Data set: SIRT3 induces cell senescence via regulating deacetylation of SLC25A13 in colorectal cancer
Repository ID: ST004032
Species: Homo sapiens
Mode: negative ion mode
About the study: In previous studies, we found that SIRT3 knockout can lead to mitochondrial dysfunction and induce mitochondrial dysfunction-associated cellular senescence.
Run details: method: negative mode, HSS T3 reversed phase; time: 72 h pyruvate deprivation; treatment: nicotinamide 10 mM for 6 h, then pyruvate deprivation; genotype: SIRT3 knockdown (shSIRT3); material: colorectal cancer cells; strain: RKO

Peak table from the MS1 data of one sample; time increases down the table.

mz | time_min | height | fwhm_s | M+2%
566.381 | 11.22 | 3.0e5 | 15 | -
983.643 | 11.22 | 2.2e5 | 16 | -
281.247 | 11.22 | 2.0e5 | 17 | -
534.281 | 11.24 | 1.8e6 | 5 | -
241.143 | 11.24 | 9.8e5 | 5 | -
636.346 | 11.24 | 4.0e5 | 26 | -
673.374 | 11.24 | 3.6e5 | 5 | -
595.287 | 11.24 | 3.4e5 | 71 | -
761.513 | 11.24 | 2.2e5 | 76 | -
162.065 | 11.24 | 1.8e5 | 6 | -
205.936 | 11.24 | 1.8e5 | 9 | -
558.281 | 11.26 | 4.0e5 | 75 | -
299.149 | 11.26 | 3.9e5 | 4 | -
530.284 | 11.26 | 3.0e5 | 22 | -
604.371 | 11.26 | 2.7e5 | 22 | -
737.534 | 11.26 | 1.8e5 | 7 | -
491.190 | 11.27 | 1.7e6 | 5 | -
214.133 | 11.27 | 8.8e5 | 9 | -
313.237 | 11.27 | 8.1e5 | 7 | -
227.127 | 11.27 | 7.6e5 | 6 | -
96.835 | 11.27 | 6.4e5 | 8 | -
321.130 | 11.27 | 5.9e5 | 4 | -
714.274 | 11.27 | 4.1e5 | 22 | 39
774.490 | 11.27 | 3.8e5 | 4 | -
353.068 | 11.27 | 3.1e5 | 4 | -
529.274 | 11.27 | 2.4e5 | 51 | -
507.290 | 11.27 | 2.2e5 | 44 | -
435.250 | 11.29 | 4.6e5 | 63 | -
481.255 | 11.29 | 4.2e5 | 64 | -
584.337 | 11.29 | 3.7e5 | 21 | -
773.578 | 11.29 | 3.1e5 | 38 | -
617.363 | 11.29 | 2.9e5 | 25 | -
496.266 | 11.29 | 1.9e5 | 32 | -
666.269 | 11.29 | 1.7e5 | 16 | -
556.315 | 11.31 | 2.0e6 | 22 | -
558.311 | 11.31 | 5.8e5 | 19 | -
610.370 | 11.31 | 2.8e5 | 19 | -
91.028 | 11.31 | 2.6e5 | 15 | -
582.338 | 11.31 | 2.6e5 | 29 | -
191.106 | 11.31 | 2.4e5 | 4 | -
